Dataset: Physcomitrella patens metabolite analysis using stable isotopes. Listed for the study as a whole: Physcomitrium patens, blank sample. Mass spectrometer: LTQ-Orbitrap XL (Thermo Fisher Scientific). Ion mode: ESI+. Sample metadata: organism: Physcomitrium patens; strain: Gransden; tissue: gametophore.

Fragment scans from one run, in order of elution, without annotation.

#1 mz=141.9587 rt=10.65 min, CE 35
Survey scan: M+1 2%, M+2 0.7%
peakList <- data.frame(mass_to_charge = c(98.0660, 113.9421),
  intensity = c(100, 9))

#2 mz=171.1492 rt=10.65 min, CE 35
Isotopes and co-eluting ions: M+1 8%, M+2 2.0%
peakList <- data.frame(mass_to_charge = c(72.0983, 83.0912, 111.0763, 125.1207, 127.1419, 128.9586, 130.1485, 143.0611, 150.1682, 153.1873),
  intensity = c(48, 3, 3, 7, 4, 5, 9, 3, 3, 100))

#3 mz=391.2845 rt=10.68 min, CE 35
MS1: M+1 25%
peakList <- data.frame(mass_to_charge = c(149.0908, 167.0534, 278.3422, 278.9990, 327.3514, 332.2379),
  intensity = c(100, 23, 8, 25, 4, 2))

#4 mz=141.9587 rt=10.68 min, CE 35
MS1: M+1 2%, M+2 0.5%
peakList <- data.frame(mass_to_charge = c(98.0494, 114.0092),
  intensity = c(100, 10))

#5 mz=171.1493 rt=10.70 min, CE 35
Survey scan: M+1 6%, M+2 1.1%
peakList <- data.frame(mass_to_charge = c(72.1001, 111.1422, 127.1110, 139.1363, 143.0262, 153.1717),
  intensity = c(48, 4, 2, 3, 3, 100))

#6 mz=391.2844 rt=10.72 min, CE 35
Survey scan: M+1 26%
peakList <- data.frame(mass_to_charge = c(149.0258, 166.9856, 258.9530, 259.8843, 260.7404, 277.9627, 278.9836, 327.3516, 332.2864),
  intensity = c(100, 26, 2, 6, 6, 3, 36, 8, 5))

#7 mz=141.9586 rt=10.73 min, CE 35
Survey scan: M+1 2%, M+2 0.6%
peakList <- data.frame(mass_to_charge = c(98.0367, 114.0746),
  intensity = c(100, 12))

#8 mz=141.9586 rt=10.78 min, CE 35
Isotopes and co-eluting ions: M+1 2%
peakList <- data.frame(mass_to_charge = c(98.0273, 114.0112),
  intensity = c(100, 12))

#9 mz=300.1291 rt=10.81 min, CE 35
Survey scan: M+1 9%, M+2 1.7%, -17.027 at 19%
peakList <- data.frame(mass_to_charge = c(121.0716, 282.0737, 282.8167),
  intensity = c(100, 14, 96))

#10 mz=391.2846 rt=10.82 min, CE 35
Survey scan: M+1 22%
peakList <- data.frame(mass_to_charge = c(149.0722, 167.1089, 259.9194, 260.7060, 278.9540, 327.3217, 332.2236),
  intensity = c(100, 20, 7, 5, 35, 5, 3))

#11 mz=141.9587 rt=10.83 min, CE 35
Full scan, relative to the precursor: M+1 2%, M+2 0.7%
peakList <- data.frame(mass_to_charge = c(98.0427, 114.0103),
  intensity = c(100, 11))

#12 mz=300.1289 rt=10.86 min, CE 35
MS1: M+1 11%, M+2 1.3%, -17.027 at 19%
peakList <- data.frame(mass_to_charge = c(121.0543, 281.7477, 282.7053),
  intensity = c(100, 13, 95))

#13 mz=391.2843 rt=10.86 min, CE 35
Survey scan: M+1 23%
peakList <- data.frame(mass_to_charge = c(149.0809, 167.0129, 260.2606, 260.9487, 278.8435, 327.3473, 332.3278, 373.0713),
  intensity = c(100, 22, 10, 3, 30, 6, 5, 3))

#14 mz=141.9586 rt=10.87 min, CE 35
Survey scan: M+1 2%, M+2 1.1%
peakList <- data.frame(mass_to_charge = c(98.0485, 114.1082),
  intensity = c(100, 12))

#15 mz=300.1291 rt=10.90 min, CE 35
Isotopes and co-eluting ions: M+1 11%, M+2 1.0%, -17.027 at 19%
peakList <- data.frame(mass_to_charge = c(121.1405, 269.7971, 281.8653, 282.7909),
  intensity = c(100, 2, 7, 96))

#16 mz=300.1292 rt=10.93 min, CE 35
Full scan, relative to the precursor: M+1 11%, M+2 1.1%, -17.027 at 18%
peakList <- data.frame(mass_to_charge = c(103.0891, 121.0564, 281.3263, 282.3020, 282.9194, 283.9171),
  intensity = c(16, 100, 8, 22, 80, 3))

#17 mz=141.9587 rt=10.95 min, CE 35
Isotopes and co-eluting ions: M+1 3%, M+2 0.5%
peakList <- data.frame(mass_to_charge = c(98.0557, 114.0837),
  intensity = c(100, 10))

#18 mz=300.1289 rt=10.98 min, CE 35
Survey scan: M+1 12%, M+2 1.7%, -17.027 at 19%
peakList <- data.frame(mass_to_charge = c(103.1370, 121.1369, 280.9320, 281.9776, 282.7395),
  intensity = c(19, 96, 2, 12, 100))

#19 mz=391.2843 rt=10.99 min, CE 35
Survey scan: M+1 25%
peakList <- data.frame(mass_to_charge = c(149.0990, 167.0884, 260.1690, 260.9560, 278.9441, 327.1954, 373.0611),
  intensity = c(100, 22, 6, 2, 32, 5, 2))

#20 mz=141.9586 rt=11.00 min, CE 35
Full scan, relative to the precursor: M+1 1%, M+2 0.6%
peakList <- data.frame(mass_to_charge = c(98.0304, 114.0178),
  intensity = c(100, 12))

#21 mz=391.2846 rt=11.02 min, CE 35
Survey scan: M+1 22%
peakList <- data.frame(mass_to_charge = c(149.0549, 167.1151, 279.0186, 327.2925, 332.2956, 373.0258),
  intensity = c(100, 19, 24, 3, 2, 3))

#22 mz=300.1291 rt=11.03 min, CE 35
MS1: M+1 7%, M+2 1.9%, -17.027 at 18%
peakList <- data.frame(mass_to_charge = c(121.1117, 195.7756, 254.0164, 258.9196, 270.1865, 281.0497, 281.8927, 282.8412, 285.0507),
  intensity = c(98, 2, 4, 5, 3, 6, 17, 100, 2))

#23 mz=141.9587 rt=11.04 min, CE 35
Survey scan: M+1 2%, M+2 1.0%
peakList <- data.frame(mass_to_charge = c(98.0500, 113.9326),
  intensity = c(100, 10))

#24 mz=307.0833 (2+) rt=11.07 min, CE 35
peakList <- data.frame(mass_to_charge = c(130.1151, 242.6031, 243.2785, 260.6999, 266.0101, 269.6186, 275.5787, 276.2281, 289.1472, 298.5767, 299.2159, 355.0925, 356.0766, 380.9733, 409.1108, 466.2440, 484.1039, 538.1337),
  intensity = c(84, 28, 5, 3, 5, 35, 38, 2, 9, 83, 3, 100, 4, 8, 11, 2, 59, 15))

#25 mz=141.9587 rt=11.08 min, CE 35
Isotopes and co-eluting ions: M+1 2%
peakList <- data.frame(mass_to_charge = c(98.0236, 114.0395),
  intensity = c(100, 13))

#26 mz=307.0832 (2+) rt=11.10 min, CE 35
peakList <- data.frame(mass_to_charge = c(130.0818, 131.1030, 242.8143, 265.7956, 269.7090, 275.5757, 276.3367, 289.0341, 298.5468, 299.3011, 355.0997, 356.1149, 357.2155, 380.9267, 409.1494, 484.1236, 485.1429, 538.1794),
  intensity = c(98, 6, 32, 13, 39, 36, 17, 8, 78, 29, 100, 14, 10, 9, 10, 62, 10, 13))

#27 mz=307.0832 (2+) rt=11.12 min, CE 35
peakList <- data.frame(mass_to_charge = c(130.0808, 131.2140, 179.1664, 242.7736, 269.5867, 270.2001, 275.5430, 276.1550, 289.0873, 298.7027, 355.1110, 356.1251, 380.9888, 409.1197, 484.0999, 485.1666, 538.1794, 539.2327),
  intensity = c(85, 3, 3, 30, 30, 7, 37, 11, 4, 84, 100, 12, 6, 10, 61, 11, 15, 3))

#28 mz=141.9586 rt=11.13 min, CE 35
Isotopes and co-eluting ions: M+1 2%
peakList <- data.frame(mass_to_charge = c(98.0226, 114.0136),
  intensity = c(100, 10))

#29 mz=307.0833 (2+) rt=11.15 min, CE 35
peakList <- data.frame(mass_to_charge = c(130.0948, 131.1196, 242.7804, 265.6912, 269.7333, 275.6094, 276.3509, 298.7430, 299.7211, 355.0865, 356.0654, 357.1197, 381.0057, 409.1174, 484.0851, 485.1012, 486.1330, 538.1209),
  intensity = c(100, 6, 36, 9, 39, 49, 13, 94, 10, 98, 16, 10, 9, 13, 63, 11, 7, 16))

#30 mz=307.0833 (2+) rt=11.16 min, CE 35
peakList <- data.frame(mass_to_charge = c(130.1268, 131.1856, 179.1045, 231.1215, 242.7899, 260.9449, 269.7125, 275.7239, 289.0917, 298.7270, 355.1188, 356.1057, 381.0167, 409.1413, 466.1602, 484.1160, 485.1993, 538.1718),
  intensity = c(84, 4, 2, 3, 29, 3, 36, 45, 3, 79, 100, 12, 7, 12, 2, 58, 11, 15))

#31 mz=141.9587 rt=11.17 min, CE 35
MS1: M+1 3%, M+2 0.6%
peakList <- data.frame(mass_to_charge = c(97.9999, 114.0220),
  intensity = c(100, 11))

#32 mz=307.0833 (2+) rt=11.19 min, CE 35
peakList <- data.frame(mass_to_charge = c(130.0823, 242.7536, 265.9342, 269.7163, 270.6980, 275.7250, 276.6063, 298.7236, 299.7579, 355.0930, 356.0945, 357.1709, 381.0975, 409.0897, 484.0837, 485.0935, 486.1397, 538.1472),
  intensity = c(100, 32, 6, 35, 5, 49, 6, 91, 9, 94, 12, 9, 6, 15, 58, 12, 6, 15))

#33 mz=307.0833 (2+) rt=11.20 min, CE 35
peakList <- data.frame(mass_to_charge = c(130.1157, 131.0831, 179.1138, 242.7662, 260.8200, 269.6232, 270.3053, 275.7011, 289.1569, 298.6849, 355.1223, 356.0923, 381.1199, 409.1569, 466.0627, 484.1146, 485.1443, 538.1379),
  intensity = c(91, 4, 3, 30, 3, 32, 4, 45, 3, 91, 100, 10, 7, 14, 3, 66, 12, 16))

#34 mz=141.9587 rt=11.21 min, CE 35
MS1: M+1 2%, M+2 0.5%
peakList <- data.frame(mass_to_charge = c(98.0226, 113.9949),
  intensity = c(100, 11))

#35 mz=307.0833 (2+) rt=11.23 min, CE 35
peakList <- data.frame(mass_to_charge = c(130.0826, 131.2027, 242.7430, 265.9572, 269.7740, 275.7343, 276.7369, 298.5995, 299.3682, 355.1309, 356.1186, 357.0915, 381.0568, 409.2241, 484.1134, 485.1078, 486.1540, 538.1561),
  intensity = c(89, 5, 28, 7, 35, 52, 6, 81, 24, 100, 11, 9, 6, 14, 60, 13, 6, 13))

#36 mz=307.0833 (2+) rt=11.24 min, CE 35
peakList <- data.frame(mass_to_charge = c(130.0890, 131.2172, 242.6793, 243.2874, 260.9193, 269.6252, 270.2971, 275.7473, 298.7108, 355.1067, 356.1482, 381.1057, 409.2372, 466.2010, 484.0650, 485.1862, 538.1151, 539.2238),
  intensity = c(91, 4, 23, 7, 3, 30, 5, 51, 89, 100, 10, 6, 15, 3, 68, 14, 14, 4))

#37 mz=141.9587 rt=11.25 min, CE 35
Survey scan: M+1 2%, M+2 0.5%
peakList <- data.frame(mass_to_charge = c(98.0313, 114.0357),
  intensity = c(100, 12))

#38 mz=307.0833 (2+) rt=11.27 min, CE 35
peakList <- data.frame(mass_to_charge = c(130.1058, 131.1564, 242.7773, 265.9258, 269.6870, 275.7397, 276.7126, 298.5826, 299.3494, 355.1086, 356.0889, 357.1856, 380.9638, 409.0776, 484.1161, 485.0842, 486.1795, 538.2167),
  intensity = c(96, 5, 32, 5, 33, 45, 5, 71, 25, 100, 15, 10, 7, 13, 54, 11, 5, 16))

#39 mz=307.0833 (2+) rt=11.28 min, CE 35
peakList <- data.frame(mass_to_charge = c(130.1165, 131.1490, 179.0893, 231.0978, 242.7739, 260.8459, 269.7211, 275.7018, 298.6716, 355.1089, 356.0816, 381.0528, 409.1736, 466.2441, 484.0559, 485.2280, 538.1169, 539.1210),
  intensity = c(83, 4, 2, 3, 29, 3, 39, 49, 85, 100, 12, 6, 12, 3, 61, 13, 16, 3))

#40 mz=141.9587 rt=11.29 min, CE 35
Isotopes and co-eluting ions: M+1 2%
peakList <- data.frame(mass_to_charge = c(98.0284, 114.0474),
  intensity = c(100, 11))

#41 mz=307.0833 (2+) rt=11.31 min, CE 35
peakList <- data.frame(mass_to_charge = c(130.1321, 242.7730, 265.8790, 269.7569, 275.7547, 289.0331, 297.8282, 298.6215, 299.3803, 355.0773, 356.1300, 357.1145, 380.9218, 409.1330, 484.0829, 485.1338, 486.1178, 538.0880),
  intensity = c(90, 32, 12, 35, 46, 6, 7, 70, 22, 100, 14, 9, 6, 12, 53, 11, 5, 16))

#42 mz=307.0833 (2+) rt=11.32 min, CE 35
peakList <- data.frame(mass_to_charge = c(130.1128, 131.1646, 242.5796, 243.2039, 266.0344, 269.7245, 275.6839, 289.2704, 298.6914, 355.0823, 356.0768, 380.9252, 409.1678, 466.1325, 484.1359, 485.2007, 538.2232, 539.1827),
  intensity = c(83, 4, 21, 8, 4, 33, 40, 4, 88, 100, 12, 7, 12, 3, 65, 12, 16, 4))

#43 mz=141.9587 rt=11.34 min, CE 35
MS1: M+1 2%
peakList <- data.frame(mass_to_charge = c(98.0303, 114.0730),
  intensity = c(100, 8))

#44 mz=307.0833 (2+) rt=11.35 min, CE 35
peakList <- data.frame(mass_to_charge = c(130.0761, 242.6752, 243.2909, 265.9160, 269.5884, 270.3049, 275.6875, 288.8757, 290.0420, 298.6952, 355.0804, 356.1254, 357.1777, 381.0226, 409.1339, 484.0966, 485.1821, 538.1393),
  intensity = c(93, 22, 11, 15, 21, 9, 41, 12, 6, 89, 100, 15, 7, 7, 12, 54, 10, 12))

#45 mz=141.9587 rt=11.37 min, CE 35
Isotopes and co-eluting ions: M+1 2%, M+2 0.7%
peakList <- data.frame(mass_to_charge = c(98.0551, 114.0633),
  intensity = c(100, 11))

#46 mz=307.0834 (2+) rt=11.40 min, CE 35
peakList <- data.frame(mass_to_charge = c(130.0737, 242.6755, 246.8495, 260.5792, 265.9472, 269.6455, 275.6234, 288.9733, 298.5690, 299.1781, 355.1122, 356.0107, 381.0608, 409.1398, 466.1977, 484.0840, 485.0506, 538.0396),
  intensity = c(86, 33, 2, 3, 7, 32, 45, 8, 87, 7, 100, 4, 6, 11, 3, 63, 3, 12))

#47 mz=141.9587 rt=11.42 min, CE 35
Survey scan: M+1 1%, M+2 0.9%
peakList <- data.frame(mass_to_charge = c(98.0328, 114.0636),
  intensity = c(100, 10))

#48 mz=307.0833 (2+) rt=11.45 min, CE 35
peakList <- data.frame(mass_to_charge = c(130.0708, 242.7419, 261.0323, 265.8479, 269.5100, 270.1599, 275.5658, 283.5767, 288.9189, 298.5547, 355.0842, 356.1164, 380.9935, 409.0729, 466.1034, 484.1056, 485.1879, 538.2023),
  intensity = c(85, 35, 9, 43, 31, 5, 61, 5, 16, 84, 100, 4, 6, 12, 5, 74, 4, 14))

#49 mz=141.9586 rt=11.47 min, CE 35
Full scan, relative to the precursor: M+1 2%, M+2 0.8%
peakList <- data.frame(mass_to_charge = c(98.0493, 114.0694),
  intensity = c(100, 11))

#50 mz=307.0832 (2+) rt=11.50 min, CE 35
peakList <- data.frame(mass_to_charge = c(130.1249, 242.6148, 246.5989, 260.9231, 265.9981, 269.6358, 275.6539, 289.1287, 298.6011, 299.2373, 355.0844, 356.1767, 380.9425, 409.1627, 466.2269, 484.1436, 485.1342, 538.2409),
  intensity = c(78, 25, 4, 7, 20, 35, 48, 22, 78, 7, 100, 8, 5, 14, 6, 63, 6, 14))

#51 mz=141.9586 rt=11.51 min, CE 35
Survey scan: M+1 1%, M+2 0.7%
peakList <- data.frame(mass_to_charge = c(98.0345, 114.0393),
  intensity = c(100, 10))

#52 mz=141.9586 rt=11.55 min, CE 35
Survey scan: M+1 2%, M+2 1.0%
peakList <- data.frame(mass_to_charge = c(98.0411, 114.1062),
  intensity = c(100, 12))

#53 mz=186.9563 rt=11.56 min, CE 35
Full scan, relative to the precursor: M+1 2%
peakList <- data.frame(mass_to_charge = c(97.1124, 114.9848, 125.0677, 129.0056, 141.1014, 142.8981, 145.9551, 163.8582, 169.1140),
  intensity = c(17, 27, 21, 10, 4, 28, 100, 10, 5))

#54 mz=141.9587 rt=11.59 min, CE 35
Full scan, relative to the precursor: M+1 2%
peakList <- data.frame(mass_to_charge = c(98.0335, 113.9846),
  intensity = c(100, 11))

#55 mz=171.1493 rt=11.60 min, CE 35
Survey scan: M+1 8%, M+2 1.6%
peakList <- data.frame(mass_to_charge = c(89.1048, 153.0906),
  intensity = c(100, 7))

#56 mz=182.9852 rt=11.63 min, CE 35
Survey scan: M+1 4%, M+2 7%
peakList <- data.frame(mass_to_charge = c(139.0998, 141.9493, 165.0661),
  intensity = c(6, 100, 3))

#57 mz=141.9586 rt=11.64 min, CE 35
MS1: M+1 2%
peakList <- data.frame(mass_to_charge = c(98.0409, 114.0527),
  intensity = c(100, 11))

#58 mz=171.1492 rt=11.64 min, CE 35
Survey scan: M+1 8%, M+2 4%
peakList <- data.frame(mass_to_charge = c(58.9159, 107.0402, 109.1438, 112.9869, 125.1352, 128.1574, 129.1466, 129.9480, 139.1186, 140.9941, 143.0885, 144.0422, 153.1435, 155.9252),
  intensity = c(4, 2, 14, 16, 18, 4, 12, 21, 4, 5, 36, 3, 100, 5))

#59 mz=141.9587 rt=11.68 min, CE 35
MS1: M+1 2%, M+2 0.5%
peakList <- data.frame(mass_to_charge = c(98.0087, 114.0130),
  intensity = c(100, 9))

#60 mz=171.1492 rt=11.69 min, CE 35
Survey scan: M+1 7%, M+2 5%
peakList <- data.frame(mass_to_charge = c(72.0842, 89.1089, 130.0551, 153.1774),
  intensity = c(16, 100, 2, 11))

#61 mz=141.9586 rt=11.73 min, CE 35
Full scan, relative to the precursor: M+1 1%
peakList <- data.frame(mass_to_charge = c(98.0363, 114.1087),
  intensity = c(100, 11))

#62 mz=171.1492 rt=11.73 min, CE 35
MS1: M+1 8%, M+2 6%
peakList <- data.frame(mass_to_charge = c(110.0769, 111.1092, 113.1276, 129.0788, 130.0303, 134.1475, 139.1775, 143.1199, 153.1171),
  intensity = c(9, 28, 2, 10, 12, 17, 4, 15, 100))

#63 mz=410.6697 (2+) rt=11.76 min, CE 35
peakList <- data.frame(mass_to_charge = c(217.1661, 281.7243, 314.6930, 337.4631, 346.2247, 402.0572),
  intensity = c(9, 46, 2, 3, 100, 5))

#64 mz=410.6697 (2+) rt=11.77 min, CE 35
peakList <- data.frame(mass_to_charge = c(217.2812, 281.7578, 314.6460, 337.5603, 346.2935, 402.0255),
  intensity = c(8, 40, 2, 3, 100, 4))

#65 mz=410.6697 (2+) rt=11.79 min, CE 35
peakList <- data.frame(mass_to_charge = c(217.2398, 281.7872, 282.7386, 314.6396, 337.8557, 346.3116, 347.2629, 401.9604),
  intensity = c(9, 42, 2, 2, 3, 100, 6, 5))

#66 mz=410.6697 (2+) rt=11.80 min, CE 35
peakList <- data.frame(mass_to_charge = c(217.2556, 281.8092, 314.7884, 337.5343, 346.2831, 401.9843),
  intensity = c(8, 39, 3, 3, 100, 5))

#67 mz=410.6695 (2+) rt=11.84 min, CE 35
peakList <- data.frame(mass_to_charge = c(217.1755, 281.7007, 314.7620, 337.7826, 346.2006, 379.2674, 401.9835),
  intensity = c(7, 42, 3, 3, 100, 2, 5))

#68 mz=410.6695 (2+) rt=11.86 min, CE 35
peakList <- data.frame(mass_to_charge = c(217.2107, 281.7950, 314.6777, 337.5421, 346.2592, 402.0763),
  intensity = c(7, 40, 4, 3, 100, 5))

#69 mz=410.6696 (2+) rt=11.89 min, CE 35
peakList <- data.frame(mass_to_charge = c(217.1230, 273.0456, 281.6981, 314.6072, 337.5367, 346.2568, 379.1559, 401.9738),
  intensity = c(6, 2, 44, 3, 4, 100, 3, 7))

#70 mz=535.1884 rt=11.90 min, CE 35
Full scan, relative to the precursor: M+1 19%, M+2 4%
peakList <- data.frame(mass_to_charge = c(259.0171, 277.0910, 388.1252, 406.0868, 472.1740, 517.1727),
  intensity = c(2, 55, 4, 100, 2, 5))

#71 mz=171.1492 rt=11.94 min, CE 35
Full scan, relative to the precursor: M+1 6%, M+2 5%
peakList <- data.frame(mass_to_charge = c(85.0690, 99.1042, 101.0280, 113.1085, 115.1443, 129.1138, 130.0386, 130.8746, 136.1128, 143.1541, 150.1186, 153.0967),
  intensity = c(2, 2, 5, 7, 3, 4, 12, 2, 9, 13, 2, 100))

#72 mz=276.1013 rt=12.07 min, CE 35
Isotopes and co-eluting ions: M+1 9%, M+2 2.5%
peakList <- data.frame(mass_to_charge = c(200.1917, 202.2219, 232.2131, 244.1079, 258.1190),
  intensity = c(100, 3, 11, 45, 4))

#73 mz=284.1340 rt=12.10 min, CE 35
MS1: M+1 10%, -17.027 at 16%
peakList <- data.frame(mass_to_charge = c(105.0776, 247.2910, 248.2705, 254.0907, 255.8848, 265.2272, 268.0494),
  intensity = c(100, 6, 3, 3, 2, 14, 2))

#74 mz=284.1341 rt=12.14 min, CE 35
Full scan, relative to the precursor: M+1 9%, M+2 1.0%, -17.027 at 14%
peakList <- data.frame(mass_to_charge = c(95.0904, 105.1001, 212.2046, 242.9666, 248.2251, 265.3129, 266.0988, 266.7690, 268.1641),
  intensity = c(2, 100, 2, 2, 2, 25, 22, 44, 4))
